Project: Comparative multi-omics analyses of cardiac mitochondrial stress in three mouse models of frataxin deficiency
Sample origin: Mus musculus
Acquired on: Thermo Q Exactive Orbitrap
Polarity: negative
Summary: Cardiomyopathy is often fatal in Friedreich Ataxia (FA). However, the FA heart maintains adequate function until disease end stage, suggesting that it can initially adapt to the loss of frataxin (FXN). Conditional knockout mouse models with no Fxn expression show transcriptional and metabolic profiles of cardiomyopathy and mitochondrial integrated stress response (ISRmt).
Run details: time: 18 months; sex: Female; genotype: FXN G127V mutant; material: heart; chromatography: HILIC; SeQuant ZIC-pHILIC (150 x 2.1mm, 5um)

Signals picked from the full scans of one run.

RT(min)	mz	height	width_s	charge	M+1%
7.17	207.077	3.1e4	15	-	-
7.17	169.050	2.7e4	149	-	-
7.17	139.023	2.0e4	83	-	-
7.17	269.055	1.8e4	16	-	-
7.17	119.025	1.8e4	115	-	-
7.17	183.066	1.6e4	5	-	-
7.19	124.007	9.1e4	5	-	-
7.19	218.112	6.4e4	12	-	-
7.19	507.065	2.4e4	10	-	-
7.19	267.086	1.6e4	6	-	-
7.19	147.946	1.6e4	22	-	-
7.19	213.186	1.6e4	32	-	-
7.21	349.076	1.2e5	16	1	17
7.21	486.184	9.6e4	10	1	22
7.21	376.092	7.6e4	12	-	-
7.21	276.062	5.8e4	12	-	-
7.21	425.062	5.3e4	16	-	-
7.21	508.165	5.0e4	10	-	-
7.21	219.101	5.0e4	14	-	-
7.21	330.069	3.9e4	14	-	-
7.21	535.154	3.7e4	11	-	-
7.21	305.047	2.9e4	11	-	-
7.21	118.059	2.8e4	32	-	-
7.21	458.096	2.6e4	12	-	-
7.21	431.079	2.5e4	16	-	-
7.21	352.050	2.3e4	11	-	-
7.21	316.080	1.6e4	7	-	-
7.21	153.055	1.5e4	26	-	-
7.21	360.115	1.5e4	5	-	-
7.23	146.082	9.5e4	14	-	-
7.23	459.196	9.5e4	9	1	19
7.23	303.081	8.7e4	14	-	-
7.23	303.050	7.3e4	16	-	-
7.23	300.094	4.4e4	12	-	-
7.23	268.070	4.2e4	12	-	-
7.23	382.109	2.8e4	12	-	-
7.23	316.071	2.8e4	12	-	-
7.23	409.085	2.7e4	11	-	-
7.23	557.135	2.4e4	9	-	-
7.23	318.028	2.3e4	11	-	-
7.23	276.145	2.1e4	14	-	-
7.23	382.097	2.0e4	11	-	-
7.23	176.056	2.0e4	19	-	-
7.23	108.997	1.9e4	29	-	-
7.23	417.322	1.5e4	6	-	-
7.25	256.077	1.5e5	15	1	11
7.25	219.007	3.0e4	93	-	-
7.25	203.029	2.6e4	84	-	-
7.25	204.030	2.2e4	83	-	-
7.25	325.032	2.1e4	14	-	-
7.25	135.056	1.5e4	35	-	-
7.25	209.056	1.5e4	15	-	-
7.25	319.114	1.5e4	6	-	-
7.27	218.089	3.4e4	12	-	-
7.27	218.188	2.8e4	12	-	-
7.27	191.035	1.9e4	49	-	-
7.27	117.075	1.8e4	54	-	-
7.27	149.045	1.6e4	14	-	-
7.29	302.065	1.1e5	10	-	-
7.29	120.996	4.7e4	14	-	-
7.29	514.215	4.5e4	11	-	-
7.29	304.061	4.0e4	7	-	-
7.29	465.245	3.6e4	10	-	-
7.29	119.039	2.1e4	42	-	-
7.29	332.096	1.7e4	10	-	-
7.31	202.145	8.2e4	11	-	-
7.31	188.056	5.3e4	19	-	-
7.31	409.146	5.3e4	15	-	-
7.31	282.111	2.3e4	12	-	-
7.31	145.041	1.6e4	35	-	-
7.31	191.046	1.5e4	26	-	-
7.33	246.134	8.4e4	15	-	-
7.33	158.127	1.9e4	26	-	-
7.33	292.140	1.6e4	9	-	-
7.33	100.012	1.6e4	34	-	-
7.33	232.046	1.5e4	23	-	-
7.36	388.159	4.7e4	15	-	-
7.36	262.166	3.6e4	14	-	-
7.36	174.077	1.6e4	8	-	-
7.38	149.988	4.7e4	11	-	-
7.38	130.091	2.6e4	12	-	-
7.38	219.014	2.1e4	55	-	-
7.38	464.144	1.9e4	9	-	-
7.38	132.091	1.8e4	10	-	-
7.38	138.002	1.5e4	10	-	-
7.40	212.090	5.3e4	14	-	-
7.40	191.078	3.7e4	14	-	-
7.40	221.024	3.4e4	97	-	-
7.40	272.099	2.1e4	13	-	-
7.40	227.015	2.0e4	19	-	-
7.40	177.088	1.9e4	9	-	-
7.40	146.013	1.8e4	10	-	-
7.40	131.084	1.7e4	15	-	-
7.40	203.092	1.7e4	8	-	-
7.40	206.046	1.6e4	42	-	-
7.42	231.098	2.3e4	9	-	-
7.42	177.048	2.3e4	13	-	-
7.42	128.040	2.2e4	15	-	-
7.42	119.039	1.9e4	9	-	-
7.42	171.041	1.8e4	141	-	-
7.42	258.967	1.7e4	15	-	-
7.42	175.051	1.7e4	26	-	-
7.42	188.046	1.6e4	10	-	-
7.42	128.018	1.5e4	16	-	-
7.44	109.008	3.0e4	13	-	-
7.44	197.057	1.6e4	8	-	-
7.46	274.981	1.4e5	16	-	-
7.46	84.951	7.4e4	20	-	-
7.46	187.010	3.2e4	106	-	-
7.46	121.031	2.9e4	150	-	-
7.46	256.996	2.6e4	25	-	-
7.46	263.016	2.0e4	11	-	-
7.46	119.030	1.9e4	275	-	-
7.46	273.997	1.8e4	8	-	-
7.46	144.981	1.7e4	21	-	-
7.46	155.010	1.6e4	19	-	-
7.48	256.970	6.0e4	16	-	-
7.48	237.008	1.9e4	21	-	-
7.48	148.069	1.9e4	10	-	-
7.50	203.023	1.7e5	112	-	-
7.50	374.992	5.5e4	19	-	-
7.50	276.978	4.4e4	18	-	-
7.50	236.992	2.0e4	10	-	-
7.50	305.023	1.9e4	20	-	-
7.50	523.020	1.5e4	10	-	-
7.52	174.992	1.6e5	130	-	-
7.52	283.028	1.1e5	36	1	17
7.52	359.015	5.9e4	23	-	-
7.52	381.009	5.9e4	19	-	-
7.52	167.932	5.4e4	16	-	-
7.52	365.031	3.5e4	14	-	-
7.52	441.018	3.3e4	18	-	-
7.52	456.995	2.8e4	14	-	-
7.52	274.962	2.8e4	14	-	-
7.52	324.007	2.6e4	10	-	-
7.52	166.025	2.2e4	19	-	-
7.52	181.009	1.9e4	35	-	-
7.52	179.014	1.7e4	18	-	-
7.52	300.009	1.7e4	10	-	-
7.52	168.022	1.6e4	9	-	-
7.52	258.984	1.5e4	21	-	-
7.52	281.248	1.5e4	13	-	-
7.54	169.062	1.4e5	15	-	-
7.54	168.014	9.8e4	16	-	-
7.54	358.045	5.5e4	16	-	-
7.54	121.050	2.6e4	10	-	-
7.54	169.929	1.9e4	11	-	-
7.54	340.034	1.8e4	10	-	-
7.54	147.946	1.8e4	11	-	-
7.54	98.036	1.7e4	15	-	-
7.54	170.833	1.5e4	9	-	-
7.54	166.010	1.5e4	10	-	-
7.57	227.129	4.1e4	16	-	-
7.57	190.072	2.0e4	9	-	-
7.57	132.038	1.7e4	8	-	-
7.57	301.980	1.5e4	11	-	-
7.59	167.021	1.0e5	15	-	-
7.59	181.072	4.7e4	16	-	-
7.59	248.021	3.6e4	13	-	-
7.59	216.087	3.4e4	16	-	-
7.59	125.900	3.3e4	25	-	-
7.59	419.018	2.1e4	11	-	-
7.59	218.999	2.0e4	36	-	-
7.59	187.072	1.9e4	16	-	-
7.59	152.071	1.5e4	10	-	-
7.61	250.995	4.5e4	13	-	-
7.61	327.055	3.4e4	6	-	-
7.61	175.025	2.9e4	73	-	-
7.61	167.017	1.9e4	11	-	-
7.61	164.994	1.7e4	19	-	-
7.63	343.032	6.8e4	21	-	-
7.63	210.044	3.0e4	9	-	-
7.63	83.014	2.3e4	71	-	-
7.65	201.008	6.2e4	18	-	-
7.65	136.891	3.4e4	35	-	-
7.65	311.072	3.4e4	13	-	-
7.65	290.080	3.3e4	12	-	-
7.65	247.049	2.9e4	17	-	-
7.65	133.041	2.5e4	121	-	-
7.67	228.009	9.4e4	37	-	-
7.67	373.077	3.9e4	9	-	-
7.67	387.058	3.9e4	16	-	-
7.67	174.012	3.7e4	11	-	-
7.69	166.015	9.3e4	4	-	-
7.71	277.056	1.3e5	20	-	-
7.71	148.041	5.5e4	6	-	-
7.71	130.041	4.2e4	11	-	-
7.71	245.045	2.3e4	12	-	-
7.71	255.012	1.9e4	10	-	-
7.73	210.983	1.6e5	40	-	-
7.73	289.078	1.5e5	17	-	-
7.73	201.035	1.2e5	15	-	-
7.73	302.099	1.1e5	15	-	-
7.73	349.082	9.8e4	11	-	-
7.73	230.073	7.5e4	13	-	-
7.73	102.786	5.4e4	22	-	-
7.73	295.067	4.0e4	12	-	-
7.73	226.057	4.0e4	13	-	-
7.73	212.037	1.8e4	10	-	-
7.73	431.084	1.6e4	11	-	-
